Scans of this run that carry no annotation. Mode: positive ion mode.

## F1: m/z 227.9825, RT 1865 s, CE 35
{"Mz": [186.9350,208.9689,210.0861],
 "height": [100,9,12]}

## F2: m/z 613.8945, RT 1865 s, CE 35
{"Mz": [413.3522,425.3642,467.7816,577.7461,595.8044,596.4395,604.4557],
 "height": [33,28,64,30,30,100,63]}

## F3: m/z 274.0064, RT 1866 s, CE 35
{"Mz": [150.0338,163.0383,185.2339,191.2077,202.1541,203.2395,228.0021,255.1613,256.0916,257.2281],
 "height": [41,41,34,38,25,53,69,55,100,21]}

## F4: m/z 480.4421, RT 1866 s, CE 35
{"Mz": [396.0998,399.1451,420.9658,431.9970,433.8785,441.4828,461.6636,462.5381,471.4843],
 "height": [22,29,45,32,60,100,53,87,41]}

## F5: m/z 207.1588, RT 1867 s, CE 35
{"Mz": [88.9025,133.0728,145.0161,151.0616,165.9910,189.1357],
 "height": [26,54,37,100,5,12]}

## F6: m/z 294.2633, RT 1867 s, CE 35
{"Mz": [249.0066,276.1419,276.9624],
 "height": [100,4,4]}

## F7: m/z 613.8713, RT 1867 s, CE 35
{"Mz": [357.2300,490.2226,515.8826,588.5550,595.1813,595.9764,597.0560],
 "height": [15,20,17,18,24,100,14]}

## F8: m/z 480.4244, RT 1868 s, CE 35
{"Mz": [175.1912,396.0644,419.8046,434.9807,436.9382,438.1165,439.0787,461.8680,463.2631],
 "height": [17,23,38,29,16,23,17,100,46]}

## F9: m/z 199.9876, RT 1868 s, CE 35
{"Mz": [111.0897,158.8690,182.0624,183.0752],
 "height": [4,100,7,14]}

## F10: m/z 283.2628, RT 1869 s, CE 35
{"Mz": [94.9297,109.0183,121.0410,135.0910,149.1272,151.1362,185.1542,241.2872,247.2771,265.2432],
 "height": [20,12,11,22,14,10,8,9,37,100]}

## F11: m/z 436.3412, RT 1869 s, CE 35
{"Mz": [378.3685,391.9626,419.7284],
 "height": [4,100,5]}

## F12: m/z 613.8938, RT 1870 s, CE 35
{"Mz": [356.1907,482.4078,521.6790,565.8224,572.4108,589.3441,595.7086],
 "height": [38,37,21,30,50,95,100]}

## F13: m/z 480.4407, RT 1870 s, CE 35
{"Mz": [326.1614,382.1825,416.9550,435.2734,438.7889,439.8490,452.1956,452.8298,461.9201,462.8445],
 "height": [63,20,20,36,100,24,38,19,53,88]}

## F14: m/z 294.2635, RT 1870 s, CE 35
{"Mz": [249.0359,275.9777],
 "height": [100,4]}

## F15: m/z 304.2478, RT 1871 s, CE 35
{"Mz": [198.9448,223.1085,228.0781,258.2374,262.8381,268.3253,277.0336,286.2578,287.0272],
 "height": [7,8,7,25,51,8,6,72,100]}

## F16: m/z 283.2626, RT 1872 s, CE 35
{"Mz": [95.0236,97.0312,108.9989,123.0031,135.0246,149.0333,151.0479,163.1912,247.2049,265.2582],
 "height": [19,8,19,8,31,20,8,9,49,100]}

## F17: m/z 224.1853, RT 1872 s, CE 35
{"Mz": [178.0169,182.8848,206.0213,207.0679,208.1257],
 "height": [5,77,6,100,19]}

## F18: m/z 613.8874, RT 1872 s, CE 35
{"Mz": [508.6015,525.0175,554.3963,568.3123,573.0668,575.6388,583.7065,596.9487,599.2277],
 "height": [22,46,40,26,48,75,13,100,20]}

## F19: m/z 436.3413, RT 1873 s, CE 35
{"Mz": [391.2132,392.1054,419.1001,421.1054],
 "height": [37,100,6,5]}

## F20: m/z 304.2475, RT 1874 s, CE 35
{"Mz": [199.0017,241.0810,262.8732,263.9029,280.7554,286.2919,286.9581],
 "height": [5,7,100,7,40,31,55]}

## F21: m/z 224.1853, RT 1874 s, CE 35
{"Mz": [182.8956,207.0601,208.0602],
 "height": [73,100,13]}

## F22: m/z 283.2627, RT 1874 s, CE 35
{"Mz": [94.9683,109.0934,135.1508,149.0621,151.1033,227.1490,241.2076,241.9976,247.2031,265.1894],
 "height": [19,10,21,13,12,8,13,11,49,100]}

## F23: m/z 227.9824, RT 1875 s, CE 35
{"Mz": [186.9833,209.2089,210.1121],
 "height": [100,8,5]}

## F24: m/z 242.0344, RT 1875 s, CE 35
{"Mz": [81.0732,93.0353,108.9984,123.0871,149.0352,189.1459,200.8919,205.2041,223.1871,224.1693],
 "height": [11,5,8,11,14,5,100,13,40,47]}

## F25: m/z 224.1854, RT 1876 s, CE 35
{"Mz": [165.0491,182.8598,200.9405,207.0617,208.0520],
 "height": [4,69,7,100,16]}

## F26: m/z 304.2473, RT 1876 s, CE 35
{"Mz": [199.0952,241.0516,258.9378,262.8982,268.2033,268.9825,280.8539,286.2062,286.9908],
 "height": [10,8,5,57,4,4,6,35,100]}

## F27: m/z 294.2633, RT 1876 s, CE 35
{"Mz": [249.0189],
 "height": [100]}

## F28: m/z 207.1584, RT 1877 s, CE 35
{"Mz": [88.9256,106.9101,133.0439,145.0303,150.9593,189.1259],
 "height": [19,5,46,29,100,12]}

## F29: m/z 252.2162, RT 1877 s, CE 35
{"Mz": [118.0410,151.0287,207.1553,210.9315,228.8643,233.9214],
 "height": [5,6,100,38,7,26]}

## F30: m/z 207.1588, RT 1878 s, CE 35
{"Mz": [88.9242,106.9596,133.0620,144.9837,151.0345,165.9363,189.1433],
 "height": [26,4,51,37,100,7,11]}

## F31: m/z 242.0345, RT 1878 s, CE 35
{"Mz": [123.1321,135.0613,149.1466,196.0198,196.8073,200.8132,205.0998,223.0887,224.1819,224.9499],
 "height": [23,15,12,13,13,100,23,37,79,15]}

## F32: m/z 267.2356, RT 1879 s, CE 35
{"Mz": [97.0799,207.1022,211.0906,221.2684,231.0582,234.1935,234.9119,249.1693,250.0759,250.9255],
 "height": [13,19,22,13,12,13,60,100,15,31]}

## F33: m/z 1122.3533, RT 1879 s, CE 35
{"Mz": [492.0269,666.2926,778.1068,877.9698,878.9763,889.7721,891.1343,970.3732,989.9780,991.1116],
 "height": [9,12,84,17,57,20,12,17,100,15]}

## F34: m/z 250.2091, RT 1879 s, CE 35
{"Mz": [115.0112,115.9962,136.0779,172.9404,174.0898,180.1175,204.0334,208.8856,232.0841,233.0367],
 "height": [20,27,16,36,100,19,51,88,40,16]}

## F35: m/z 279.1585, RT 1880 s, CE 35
{"Mz": [148.9797,204.2476,204.9616,261.2257],
 "height": [28,14,100,5]}

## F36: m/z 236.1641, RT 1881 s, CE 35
{"Mz": [150.9566,166.0158],
 "height": [9,100]}

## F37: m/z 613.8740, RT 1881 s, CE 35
{"Mz": [252.7271,295.3073,358.0816,480.0759,526.0975,568.1470,587.1258,595.6852,598.8134],
 "height": [51,46,21,30,46,51,45,44,100]}

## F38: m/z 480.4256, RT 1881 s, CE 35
{"Mz": [379.3817,380.0970,384.7182,434.0308,438.7433,451.7725,456.9445,463.0834,464.1602,469.9569],
 "height": [34,19,15,20,55,17,17,100,23,25]}

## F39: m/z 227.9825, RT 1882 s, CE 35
{"Mz": [186.8337,209.0858,209.9883],
 "height": [100,10,11]}

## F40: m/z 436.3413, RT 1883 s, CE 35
{"Mz": [149.0009,391.0515],
 "height": [6,100]}

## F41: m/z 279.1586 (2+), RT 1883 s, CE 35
{"Mz": [148.9963,166.9414,204.7840,237.7117,261.2055],
 "height": [25,4,100,7,7]}

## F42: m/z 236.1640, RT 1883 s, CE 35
{"Mz": [151.0546,166.0088],
 "height": [8,100]}

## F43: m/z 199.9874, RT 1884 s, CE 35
{"Mz": [158.8424,183.1114],
 "height": [100,7]}

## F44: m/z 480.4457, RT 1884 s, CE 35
{"Mz": [208.8841,253.0484,346.3403,376.0941,387.8740,418.7738,434.1612,459.7169,462.1968,463.7422],
 "height": [12,13,21,29,12,39,12,50,100,21]}

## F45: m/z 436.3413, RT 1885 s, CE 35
{"Mz": [390.9620],
 "height": [100]}

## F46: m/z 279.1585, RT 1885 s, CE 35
{"Mz": [148.9322,166.9353,204.9796,261.0399],
 "height": [30,7,100,5]}

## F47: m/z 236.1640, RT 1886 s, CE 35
{"Mz": [150.9335,166.1168],
 "height": [9,100]}

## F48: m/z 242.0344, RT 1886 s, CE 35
{"Mz": [81.0498,134.9596,185.1187,200.8806,205.1646,206.2491,210.1196,223.0799,224.2312,225.2211],
 "height": [8,18,15,100,18,7,8,33,54,9]}

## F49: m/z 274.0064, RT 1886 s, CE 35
{"Mz": [135.1481,145.0358,147.0963,163.2102,175.1617,217.1470,218.2207,232.7967,255.2027,256.2538],
 "height": [45,36,30,100,59,54,46,93,65,73]}

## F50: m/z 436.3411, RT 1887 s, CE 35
{"Mz": [390.9638],
 "height": [100]}

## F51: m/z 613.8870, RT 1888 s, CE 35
{"Mz": [268.8000,356.0892,357.2007,504.0351,568.1020,572.9268,575.5290,595.8359],
 "height": [52,100,25,54,84,63,50,41]}

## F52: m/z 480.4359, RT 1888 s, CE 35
{"Mz": [346.0278,355.0608,365.1538,370.8284,384.2790,418.3759,438.8678,450.0917,462.1594,462.8864],
 "height": [27,19,22,14,37,40,71,46,19,100]}

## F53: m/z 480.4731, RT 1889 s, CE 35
{"Mz": [255.1091,399.9427,427.1224,434.7627,440.0532,445.3775,450.0227,460.3634,461.9910,463.2059],
 "height": [29,64,27,25,100,45,25,67,61,56]}

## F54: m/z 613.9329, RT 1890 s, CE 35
{"Mz": [227.8432,370.6851,454.1411,495.9995,516.0240,525.4618,568.2147,570.7383,590.8889,595.6296],
 "height": [100,42,41,51,35,54,67,54,67,45]}

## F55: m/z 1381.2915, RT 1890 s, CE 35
{"Mz": [1340.6328,1352.8086],
 "height": [65,100]}

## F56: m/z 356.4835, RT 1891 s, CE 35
{"Mz": [135.1251,267.0294,268.8199,295.1396,311.1931,314.7250,316.1828,336.0354,337.8799,338.7136],
 "height": [11,21,15,19,42,100,22,13,62,79]}

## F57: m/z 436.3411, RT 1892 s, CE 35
{"Mz": [390.7389,391.9887],
 "height": [7,100]}

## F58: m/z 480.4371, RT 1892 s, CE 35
{"Mz": [333.8035,376.9962,417.6649,438.7037,458.3963,463.2827,471.7514],
 "height": [17,75,11,23,100,23,39]}

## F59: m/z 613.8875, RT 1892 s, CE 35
{"Mz": [267.9185,560.4510,569.2927,596.5586],
 "height": [17,54,53,100]}

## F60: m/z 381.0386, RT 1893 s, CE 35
{"Mz": [264.0994,316.8785,318.2466,321.9303,335.1502,339.9722,344.8173,362.3457,363.0315,365.3690],
 "height": [10,12,16,24,22,16,21,29,100,25]}

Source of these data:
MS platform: LTQ-FT (Thermo Fisher Scientific)
Sample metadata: blank injection
Title: LC-MS analysis of parsley
Accession: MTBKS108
